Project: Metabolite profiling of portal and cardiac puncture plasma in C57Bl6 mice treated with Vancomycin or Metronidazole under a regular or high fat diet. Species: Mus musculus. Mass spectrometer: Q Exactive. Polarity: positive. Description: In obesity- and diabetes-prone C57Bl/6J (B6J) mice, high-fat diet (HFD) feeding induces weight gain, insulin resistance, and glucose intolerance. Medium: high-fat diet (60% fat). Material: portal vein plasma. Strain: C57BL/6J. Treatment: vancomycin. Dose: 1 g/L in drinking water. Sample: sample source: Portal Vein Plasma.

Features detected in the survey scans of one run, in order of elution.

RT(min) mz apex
6.79 398.324 1.2e6
6.79 791.627 5.4e5
6.79 718.568 6.2e5
6.79 427.300 2.1e5
6.80 81.617 1.1e6
6.80 81.615 7.5e5
6.80 748.576 7.3e5
6.80 564.355 5.8e5
6.80 81.728 4.3e5
6.80 774.556 3.3e5
6.80 81.727 2.6e5
6.80 145.169 2.5e5
6.80 720.547 6.5e5
6.80 649.378 3.5e5
6.80 704.516 2.6e5
6.80 765.602 2.2e5
6.81 158.091 2.5e6
6.81 88.075 3.4e5
6.81 720.583 1.9e6
6.81 128.130 4.9e5
6.81 768.543 1.6e5
6.81 246.077 1.6e5
6.81 728.515 1.6e5
6.82 706.532 1.8e6
6.82 648.375 9.8e5
6.82 301.283 3.8e5
6.82 371.324 3.1e5
6.82 239.147 2.4e5
6.82 653.330 2.3e5
6.82 347.140 5.5e5
6.82 193.096 4.4e5
6.82 213.062 3.1e5
6.82 393.306 2.4e5
6.82 130.049 1.7e5
6.83 396.308 3.9e5
6.83 272.206 3.6e5
6.83 394.292 2.2e5
6.83 252.180 1.6e5
6.83 173.129 2.0e6
6.83 191.080 4.2e5
6.83 81.017 4.0e5
6.83 118.064 2.4e5
6.83 369.121 2.2e5
6.83 190.085 2.1e5
6.84 127.124 7.2e5
6.84 167.083 2.3e5
6.84 144.981 6.5e5
6.84 131.048 3.5e5
6.84 250.178 1.7e5
6.85 149.059 5.3e5
6.85 776.572 2.3e5
6.85 210.049 1.6e6
6.85 221.091 7.0e5
6.85 243.072 1.7e5
6.86 114.066 2.0e5
6.86 188.067 1.7e5
6.86 103.054 1.7e5
6.86 100.111 1.6e5
6.86 218.099 1.1e6
6.86 127.124 1.1e6
6.86 157.109 1.9e5
6.86 172.123 1.7e5
6.86 135.101 2.4e5
6.87 372.308 1.3e6
6.87 370.292 1.0e6
6.87 101.070 7.6e5
6.87 130.158 4.6e5
6.87 151.096 3.3e5
6.88 88.112 5.0e5
6.88 116.143 1.9e5
6.89 171.148 1.5e6
6.90 240.179 1.7e5
6.90 128.081 5.2e5
6.90 130.097 4.4e5
6.90 146.164 3.0e5
6.91 102.127 1.1e6
6.91 101.070 8.6e5
6.91 83.060 3.2e5
6.91 139.122 2.0e5
6.91 204.044 1.6e5
6.91 90.976 4.4e5
6.91 173.077 4.2e5
6.91 286.221 3.5e5
6.91 87.055 1.5e5
6.93 128.081 6.7e5
6.93 124.086 3.5e5
6.93 72.080 6.5e5
6.93 158.153 3.9e5
6.93 368.276 2.3e5
6.93 116.106 1.6e5
6.94 155.010 7.1e5
6.95 198.973 1.7e5
6.95 347.296 3.7e5
6.95 276.124 3.5e5
6.95 229.201 2.3e5
6.95 187.021 1.7e5
6.95 100.075 2.2e5
6.96 165.054 2.1e6
6.96 226.044 9.8e5
6.96 151.130 2.0e5
6.97 136.075 1.4e6
6.97 154.122 3.8e5
6.97 613.335 2.8e5
6.97 261.129 2.0e5
6.97 234.156 1.6e6
6.97 198.184 4.1e5
6.97 123.043 3.5e5
6.97 362.017 1.7e5
6.97 639.936 1.5e5
6.98 608.381 4.7e5
6.98 464.171 1.6e5
6.98 194.127 5.3e5
6.99 150.127 1.9e6
6.99 87.091 1.5e5
6.99 209.104 3.0e5
6.99 697.355 5.4e5
6.99 274.095 3.0e5
6.99 391.281 2.5e5
7.00 692.400 8.7e5
7.00 355.217 4.5e5
7.00 235.159 2.0e5
7.00 81.017 4.1e5
7.00 346.704 1.8e5
7.00 136.021 1.6e5
7.01 185.164 6.3e5
7.02 226.950 5.7e5
7.02 203.222 5.1e5
7.02 344.277 3.1e5
7.02 132.101 7.3e5
7.02 87.055 2.1e5
7.03 167.153 3.0e5
7.03 139.122 2.0e5
7.03 109.075 1.5e5
7.03 141.000 2.6e5
7.03 101.070 8.3e5
7.03 86.096 5.2e5
7.03 116.081 4.9e5
7.03 217.103 3.7e5
7.03 100.111 2.0e5
7.04 195.122 5.7e5
7.04 90.091 4.0e5
7.04 145.169 2.7e5
7.04 173.200 2.3e5
7.04 102.127 1.2e6
7.04 173.077 4.8e5
7.04 171.184 3.8e5
7.04 143.154 3.7e5
7.05 130.086 5.6e5
7.06 116.081 6.5e5
7.06 160.107 5.7e5
7.06 90.091 4.1e5
7.06 81.017 4.0e5
7.06 214.140 1.9e5
7.06 144.981 4.0e5
7.06 342.261 1.7e5
7.07 192.158 1.5e6
7.07 780.544 2.2e5
7.08 102.127 1.0e6
7.09 102.127 8.4e5
7.09 237.085 5.1e5
7.09 397.127 1.8e5
7.10 329.140 4.5e5
7.10 244.051 2.0e5
7.10 442.350 1.8e5
7.10 133.098 3.2e5
7.10 312.038 3.2e5
7.10 173.127 2.6e5
7.11 482.216 2.4e5
7.11 118.097 2.5e5
7.11 116.143 2.1e5
7.13 133.105 2.4e6
7.13 150.057 1.2e6
7.13 797.646 2.9e5
7.14 148.042 8.7e5
7.14 133.031 4.4e5
7.15 102.127 9.1e5
7.15 189.086 4.8e5
7.15 652.406 3.2e5
7.16 783.630 1.1e6
7.16 799.661 1.6e6
7.16 377.732 3.0e5
7.16 130.086 9.4e5
7.16 736.426 6.5e5
7.16 87.293 2.8e5
7.16 368.717 2.5e5
7.16 87.291 1.9e5
7.17 166.052 5.9e5
7.17 240.179 1.7e5
7.17 133.031 2.2e6
7.17 148.042 1.5e6
7.17 377.230 8.6e5
7.17 151.061 7.5e5
7.18 104.052 6.9e5
7.18 194.021 6.3e5
7.18 771.630 4.7e5
7.18 170.024 2.1e5
7.18 755.599 1.8e5
7.18 302.194 2.5e5
7.18 344.226 1.5e5
7.19 779.597 2.1e5
7.20 757.614 1.8e6
7.20 316.246 2.7e5
7.20 273.088 3.0e5
7.21 171.148 2.7e6
7.21 773.646 1.4e6
7.21 781.612 4.0e5
7.21 192.158 3.5e5
7.21 87.516 2.3e5
7.21 259.090 1.8e5
7.21 244.051 1.8e5
7.22 727.563 5.9e5
7.22 745.615 5.2e5
7.22 329.140 3.3e5
7.22 397.127 1.5e5
7.22 87.099 5.8e5
7.22 482.216 2.0e5
7.22 214.084 1.7e5
7.23 312.038 2.4e5
7.23 133.098 1.8e5
7.23 274.109 2.3e5
7.24 728.571 2.4e5
7.24 87.516 1.8e5
7.24 707.590 1.6e5
7.24 729.584 2.6e6
7.25 102.127 9.4e5
7.25 751.565 3.4e5
7.25 753.580 5.8e5
7.25 314.230 2.5e5
7.25 123.091 6.4e5
7.26 78.171 3.1e5
7.26 718.587 2.6e5
7.28 123.091 8.2e5
7.28 78.172 6.9e5
7.28 165.113 1.7e5
7.28 102.127 9.2e5
7.28 717.584 5.7e5
7.29 78.283 4.7e5
7.29 78.283 3.2e5
7.29 741.523 2.1e5
7.29 116.106 7.7e5
7.30 184.072 9.9e5
7.30 114.091 4.3e5
7.30 78.173 1.4e6
7.30 78.172 9.8e5
7.30 78.284 5.6e5
7.30 343.283 2.8e5
7.30 236.163 2.1e5
7.30 443.294 1.8e5
7.31 130.108 2.8e5
7.32 116.106 2.2e6
7.32 77.949 2.2e5
7.32 357.233 1.8e5
7.32 719.564 3.6e5
7.32 726.052 3.1e5
7.33 399.243 1.1e6
7.33 780.451 2.8e5
7.33 116.106 2.1e6
7.33 390.730 1.9e5
7.33 90.976 2.2e6
7.33 794.540 3.3e5
7.35 675.537 8.0e5
7.35 793.537 7.7e5
7.35 401.721 2.2e5
7.36 102.127 1.3e6
7.36 723.535 1.2e6
7.36 791.521 2.0e5
7.36 711.534 1.6e6
7.36 785.406 1.6e5
7.37 90.972 4.6e5
7.37 779.521 3.0e5
7.37 102.127 1.4e6
7.38 697.519 1.4e6
7.38 232.114 4.1e5
7.38 765.505 3.0e5
7.38 310.199 1.8e5
7.38 669.867 2.2e5
7.38 743.560 2.0e5
7.38 237.074 1.6e5
7.39 277.096 1.9e5
7.39 90.973 7.1e5
7.39 90.970 1.6e5
7.39 771.345 5.7e5
7.39 600.878 4.3e5
7.39 70.540 3.8e5
7.39 78.094 3.5e5
7.39 90.971 2.6e5
7.39 78.092 1.8e5
7.40 668.864 1.7e6
7.40 91.979 1.4e6
7.40 85.648 2.7e5
7.40 736.851 2.2e6
7.40 737.353 7.9e5
7.40 92.980 5.5e5
7.40 635.372 2.5e5
7.40 157.083 2.2e5
7.40 299.121 2.0e5
7.41 236.070 1.3e6
7.41 105.042 6.8e5
7.41 70.539 2.2e5
7.41 216.921 1.6e5
7.41 202.179 6.0e5
7.41 270.976 2.1e5
7.41 372.043 1.9e5
7.42 132.002 1.6e6
7.42 159.966 1.7e6
7.42 199.989 3.8e5
7.42 101.003 2.9e5
7.43 226.962 1.4e6
7.43 160.967 7.1e5
7.43 185.114 4.7e5
7.43 203.222 3.9e5
7.43 304.057 2.3e5
7.44 432.915 9.8e5
7.44 703.359 5.4e5
7.44 630.442 4.0e5
7.44 772.848 3.1e5
7.44 362.904 2.3e5
7.44 85.648 2.3e5
7.44 226.970 3.9e5
7.44 669.366 3.7e5
7.45 135.002 4.8e5
7.45 639.935 1.6e5
7.45 698.428 1.6e5
7.46 631.445 1.8e5
7.46 608.460 2.2e5
7.46 164.073 1.6e5
7.47 104.106 1.2e6
7.47 299.104 4.3e5
7.47 164.067 3.5e5
7.47 261.129 3.0e5
7.47 158.959 5.0e5
7.47 286.199 1.7e5
7.48 168.037 1.5e5
7.49 628.426 1.9e5
7.49 145.108 1.2e6
7.49 217.103 6.0e5
7.49 118.122 2.6e5
7.49 423.734 2.3e5
7.49 268.960 1.5e5
7.50 222.078 2.1e5
7.50 104.106 2.3e6
7.50 173.077 7.1e5
7.50 126.136 7.1e5
7.50 242.924 2.5e5
7.51 379.246 2.2e5
7.51 142.085 3.5e5
7.52 80.130 1.2e6
7.52 433.997 6.8e5
7.52 366.010 6.5e5
7.52 501.984 4.9e5
7.52 569.971 2.1e5
7.52 606.446 1.6e5
7.52 421.256 9.6e5
7.52 437.083 3.0e5
7.52 126.054 1.7e5
7.52 200.974 1.7e5
7.52 283.124 1.6e5
7.53 369.096 1.4e6
7.53 261.143 4.5e5
7.53 505.070 2.4e5
7.53 573.057 2.0e5
7.53 703.568 1.6e5
7.53 230.036 1.9e6
7.53 301.109 1.2e6
7.53 580.430 1.0e6
7.53 222.147 3.1e5
7.53 178.023 2.1e5
7.54 171.148 1.1e6
7.54 602.412 4.5e5
7.54 440.169 3.0e5
7.54 293.111 2.3e5
7.54 203.076 1.6e5
7.54 119.089 2.5e6
7.54 123.055 2.8e5
7.54 787.661 1.8e5
7.55 141.065 2.4e6
7.55 309.159 4.6e5
7.55 238.086 4.6e5
7.55 592.332 3.6e5
7.55 178.992 3.0e5
7.55 786.594 2.9e5
7.55 758.562 2.8e5
7.55 448.219 2.0e5
7.55 220.018 1.5e5
7.55 306.073 8.4e5
7.55 377.146 6.0e5
7.55 550.384 4.7e5
7.55 125.129 4.6e5
7.55 594.349 2.0e5
7.55 130.086 5.4e5
7.55 572.367 5.4e5
7.55 782.561 1.6e5
7.56 125.130 4.1e5
7.57 102.127 1.4e6
7.57 81.017 3.0e5
7.58 164.929 1.8e6
7.58 578.414 3.3e5
7.58 239.147 1.8e5
7.58 118.122 1.5e6
7.58 658.304 5.0e5
